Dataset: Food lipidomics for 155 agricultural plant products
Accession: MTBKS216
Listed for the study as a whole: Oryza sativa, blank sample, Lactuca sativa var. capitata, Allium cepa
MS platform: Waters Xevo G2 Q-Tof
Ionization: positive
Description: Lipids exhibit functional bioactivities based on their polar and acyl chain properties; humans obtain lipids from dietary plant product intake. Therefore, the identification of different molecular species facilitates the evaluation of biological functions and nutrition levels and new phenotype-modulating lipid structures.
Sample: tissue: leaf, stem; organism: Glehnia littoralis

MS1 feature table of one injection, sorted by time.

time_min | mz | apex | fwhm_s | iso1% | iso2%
1.78 | 147.932 | 1.2e3 | 16 | - | -
1.78 | 271.241 | 1.5e3 | 5 | - | -
1.78 | 353.176 | 1.4e3 | 2 | - | -
1.78 | 601.426 | 6.0e2 | 6 | - | -
1.78 | 272.248 | 2.9e2 | 3 | - | -
1.79 | 546.347 | 9.3e2 | 2 | - | -
1.79 | 147.929 | 7.3e2 | 2 | - | -
1.79 | 149.929 | 7.9e2 | 2 | - | -
1.79 | 546.336 | 4.0e2 | 3 | - | -
1.79 | 533.366 | 3.7e2 | 2 | - | -
1.79 | 287.238 | 2.9e2 | 3 | - | -
1.79 | 489.294 | 2.9e2 | 3 | - | -
1.79 | 367.272 | 2.6e2 | 3 | - | -
1.80 | 546.366 | 1.6e3 | 3 | - | -
1.80 | 367.255 | 5.3e2 | 2 | - | -
1.80 | 489.301 | 3.5e2 | 4 | - | -
1.80 | 129.103 | 3.4e2 | 1 | - | -
1.80 | 497.266 | 2.9e2 | 4 | - | -
1.80 | 532.356 | 1.1e3 | 2 | - | -
1.80 | 548.361 | 4.4e2 | 1 | - | -
1.80 | 603.397 | 3.7e2 | 3 | - | -
1.81 | 620.404 | 6.7e2 | 2 | - | -
1.81 | 170.129 | 5.4e2 | 3 | - | -
1.81 | 144.974 | 4.1e2 | 2 | - | -
1.81 | 533.353 | 2.7e2 | 3 | - | -
1.82 | 518.340 | 1.8e3 | 4 | - | -
1.82 | 574.364 | 9.7e2 | 1 | 52 | -
1.82 | 547.361 | 7.4e2 | 2 | - | -
1.82 | 199.170 | 6.5e2 | 6 | - | -
1.82 | 217.039 | 2.8e2 | 2 | - | -
1.82 | 468.388 | 5.8e2 | 3 | 39 | -
1.82 | 519.358 | 3.3e2 | 2 | - | -
1.82 | 560.350 | 3.3e2 | 2 | - | -
1.82 | 171.142 | 6.6e2 | 2 | - | -
1.82 | 615.409 | 2.7e2 | 3 | - | -
1.83 | 193.091 | 5.1e2 | 2 | - | -
1.83 | 217.047 | 3.8e2 | 1 | - | -
1.83 | 285.223 | 3.8e2 | 6 | - | -
1.83 | 215.020 | 3.2e2 | 2 | - | -
1.83 | 287.222 | 3.6e2 | 4 | - | -
1.84 | 618.420 | 4.6e2 | 2 | - | -
1.84 | 532.364 | 4.3e2 | 1 | - | -
1.85 | 546.368 | 1.3e3 | 1 | - | -
1.85 | 190.958 | 1.3e3 | 4 | - | -
1.85 | 283.256 | 3.4e2 | 2 | - | -
1.85 | 113.069 | 3.4e2 | 1 | - | -
1.86 | 320.203 | 2.0e3 | 2 | - | -
1.86 | 601.419 | 6.6e2 | 3 | - | -
1.86 | 601.444 | 4.8e2 | 2 | - | -
1.86 | 424.370 | 4.0e2 | 2 | - | -
1.86 | 505.321 | 6.7e2 | 1 | - | -
1.86 | 619.430 | 4.7e2 | 2 | - | -
1.86 | 155.108 | 5.8e2 | 2 | - | -
1.86 | 219.172 | 2.6e2 | 2 | - | -
1.87 | 407.341 | 4.4e2 | 2 | - | -
1.87 | 371.141 | 2.6e2 | 5 | - | -
1.88 | 484.264 | 4.3e2 | 2 | - | -
1.88 | 133.103 | 3.2e2 | 1 | - | -
1.88 | 615.241 | 7.0e2 | 3 | 38 | 16
1.88 | 147.930 | 6.4e2 | 2 | - | -
1.88 | 614.241 | 4.7e2 | 2 | - | -
1.88 | 105.071 | 3.9e2 | 2 | - | -
1.89 | 496.332 | 1.5e3 | 2 | - | -
1.89 | 618.425 | 8.6e2 | 3 | - | -
1.89 | 615.396 | 4.9e2 | 3 | - | -
1.89 | 203.031 | 3.9e2 | 8 | - | -
1.89 | 197.096 | 3.7e2 | 1 | - | -
1.89 | 424.362 | 3.6e2 | 2 | - | -
1.89 | 225.163 | 3.0e2 | 2 | - | -
1.89 | 169.132 | 2.9e2 | 3 | - | -
1.89 | 363.222 | 2.7e2 | 2 | - | -
1.89 | 616.408 | 5.5e2 | 2 | - | -
1.89 | 618.433 | 5.4e2 | 2 | - | -
1.89 | 217.051 | 4.0e2 | 3 | - | -
1.89 | 161.059 | 2.9e2 | 4 | - | -
1.89 | 144.980 | 3.3e2 | 2 | - | -
1.89 | 583.424 | 3.1e2 | 2 | - | -
1.89 | 391.291 | 3.0e2 | 2 | - | -
1.90 | 602.436 | 4.6e2 | 1 | - | -
1.90 | 668.348 | 3.2e2 | 2 | - | -
1.90 | 181.123 | 2.7e2 | 6 | - | -
1.90 | 193.085 | 5.4e2 | 4 | - | -
1.90 | 423.219 | 5.3e2 | 3 | - | -
1.90 | 221.190 | 4.7e2 | 3 | - | -
1.90 | 271.092 | 3.4e2 | 2 | - | -
1.90 | 344.319 | 3.0e2 | 2 | - | -
1.90 | 289.272 | 2.6e2 | 2 | - | -
1.91 | 203.179 | 1.3e3 | 3 | - | -
1.91 | 497.345 | 6.4e2 | 5 | - | -
1.91 | 119.086 | 3.1e2 | 3 | - | -
1.91 | 222.189 | 3.1e2 | 2 | - | -
1.91 | 149.930 | 1.5e3 | 7 | - | -
1.91 | 188.957 | 5.1e2 | 6 | - | -
1.91 | 353.145 | 4.5e2 | 3 | - | -
1.91 | 438.151 | 3.5e2 | 2 | - | -
1.92 | 269.231 | 7.8e2 | 1 | - | -
1.92 | 435.145 | 1.0e3 | 2 | - | -
1.92 | 437.141 | 6.3e2 | 4 | 29 | -
1.92 | 183.145 | 4.0e2 | 1 | - | -
1.92 | 289.270 | 2.9e2 | 2 | - | -
1.93 | 353.274 | 1.1e3 | 2 | - | -
1.93 | 301.215 | 6.9e2 | 4 | - | -
1.93 | 454.282 | 2.6e2 | 2 | - | -
1.93 | 149.024 | 6.7e2 | 6 | - | -
1.93 | 363.311 | 4.9e2 | 5 | - | -
1.93 | 424.247 | 4.2e2 | 2 | - | -
1.93 | 203.181 | 5.8e2 | 1 | - | -
1.93 | 470.243 | 5.3e2 | 2 | - | -
1.93 | 300.288 | 3.6e2 | 2 | - | -
1.94 | 371.149 | 7.6e2 | 3 | - | -
1.94 | 617.422 | 4.1e2 | 3 | - | -
1.94 | 353.175 | 8.0e2 | 3 | - | -
1.94 | 271.240 | 6.8e2 | 3 | - | -
1.94 | 375.246 | 6.6e2 | 2 | - | -
1.94 | 118.085 | 4.1e2 | 2 | - | -
1.94 | 424.236 | 3.5e2 | 3 | - | -
1.95 | 170.133 | 6.4e2 | 2 | - | -
1.95 | 497.356 | 5.8e2 | 2 | - | -
1.95 | 522.351 | 5.0e2 | 3 | - | -
1.95 | 367.155 | 4.3e2 | 2 | - | -
1.95 | 355.158 | 8.4e2 | 2 | - | -
1.95 | 425.243 | 3.7e2 | 3 | - | -
1.95 | 271.099 | 2.6e2 | 3 | - | -
1.96 | 339.155 | 9.1e2 | 1 | - | -
1.96 | 129.098 | 3.5e2 | 2 | - | -
1.96 | 301.211 | 2.8e2 | 5 | - | -
1.96 | 336.312 | 2.7e2 | 1 | - | -
1.96 | 383.154 | 5.0e2 | 2 | - | -
1.96 | 619.425 | 3.1e2 | 1 | - | -
1.97 | 456.240 | 3.8e2 | 2 | - | -
1.97 | 179.068 | 3.3e2 | 1 | - | -
1.97 | 393.274 | 1.8e3 | 3 | 36 | -
1.97 | 355.152 | 6.4e2 | 2 | - | -
1.97 | 261.221 | 1.6e3 | 4 | - | -
1.97 | 190.961 | 5.5e2 | 3 | - | -
1.97 | 193.088 | 5.0e2 | 3 | - | -
1.97 | 135.117 | 2.9e2 | 4 | - | -
1.98 | 615.410 | 4.5e2 | 4 | - | -
1.98 | 393.280 | 2.1e3 | 3 | - | -
1.98 | 271.236 | 3.7e2 | 4 | - | -
1.98 | 600.414 | 3.3e2 | 3 | - | -
1.99 | 219.172 | 2.8e2 | 3 | - | -
1.99 | 169.135 | 2.7e2 | 5 | - | -
1.99 | 275.257 | 9.2e2 | 4 | - | -
1.99 | 279.163 | 4.3e2 | 3 | - | -
1.99 | 377.274 | 2.8e2 | 3 | - | -
2.00 | 370.293 | 1.6e3 | 2 | - | -
2.00 | 170.129 | 8.4e2 | 34 | - | -
2.00 | 274.157 | 7.3e2 | 3 | - | -
2.00 | 421.201 | 3.2e2 | 2 | - | -
2.00 | 600.424 | 5.3e2 | 1 | - | -
2.00 | 285.219 | 3.4e2 | 2 | - | -
2.01 | 197.005 | 2.6e2 | 3 | - | -
2.01 | 617.425 | 4.0e2 | 2 | - | -
2.01 | 585.426 | 3.8e2 | 3 | - | -
2.02 | 451.278 | 6.9e2 | 1 | - | -
2.02 | 111.091 | 3.7e2 | 3 | - | -
2.02 | 305.251 | 3.4e2 | 2 | - | -
2.03 | 275.261 | 7.3e2 | 2 | - | -
2.03 | 144.983 | 3.1e2 | 6 | - | -
2.03 | 620.438 | 7.2e2 | 5 | - | -
2.03 | 407.227 | 3.6e2 | 1 | - | -
2.04 | 496.323 | 7.4e2 | 2 | - | -
2.04 | 391.283 | 4.5e2 | 2 | - | -
2.04 | 451.286 | 3.2e2 | 1 | - | -
2.04 | 522.361 | 5.9e2 | 4 | - | -
2.05 | 188.959 | 8.2e2 | 4 | - | -
2.05 | 118.085 | 5.9e2 | 2 | - | -
2.05 | 309.232 | 4.3e2 | 2 | - | -
2.05 | 633.418 | 5.1e2 | 2 | - | -
2.05 | 129.103 | 4.0e2 | 2 | - | -
2.05 | 608.342 | 2.7e2 | 2 | - | -
2.06 | 583.417 | 5.4e2 | 7 | - | -
2.06 | 357.172 | 4.8e2 | 2 | - | -
2.06 | 397.236 | 4.7e2 | 2 | - | -
2.07 | 495.282 | 6.9e2 | 11 | - | -
2.07 | 205.196 | 6.8e2 | 4 | - | -
2.07 | 301.215 | 4.7e2 | 9 | - | -
2.07 | 305.243 | 2.6e2 | 4 | - | -
2.08 | 171.117 | 5.4e2 | 4 | - | -
2.08 | 496.260 | 4.1e2 | 5 | - | -
2.08 | 522.351 | 3.2e2 | 5 | - | -
2.09 | 147.932 | 1.3e3 | 5 | - | -
2.09 | 328.262 | 1.2e3 | 3 | - | -
2.09 | 301.106 | 6.4e2 | 7 | - | -
2.09 | 129.069 | 6.3e2 | 4 | - | -
2.09 | 244.205 | 4.7e2 | 4 | - | -
2.09 | 145.102 | 3.6e2 | 7 | - | -
2.09 | 196.999 | 2.6e2 | 7 | - | -
2.09 | 143.085 | 1.3e3 | 4 | - | -
2.09 | 233.044 | 1.2e3 | 4 | - | -
2.09 | 188.957 | 7.1e2 | 16 | - | -
2.09 | 185.130 | 5.4e2 | 5 | - | -
2.09 | 386.199 | 5.2e2 | 6 | - | -
2.09 | 245.188 | 4.0e2 | 4 | - | -
2.09 | 161.132 | 3.0e2 | 3 | - | -
2.12 | 131.085 | 3.2e2 | 6 | - | -
2.12 | 157.105 | 2.8e2 | 9 | - | -
2.13 | 860.461 | 7.1e2 | 5 | - | -
2.13 | 219.028 | 5.9e2 | 4 | - | -
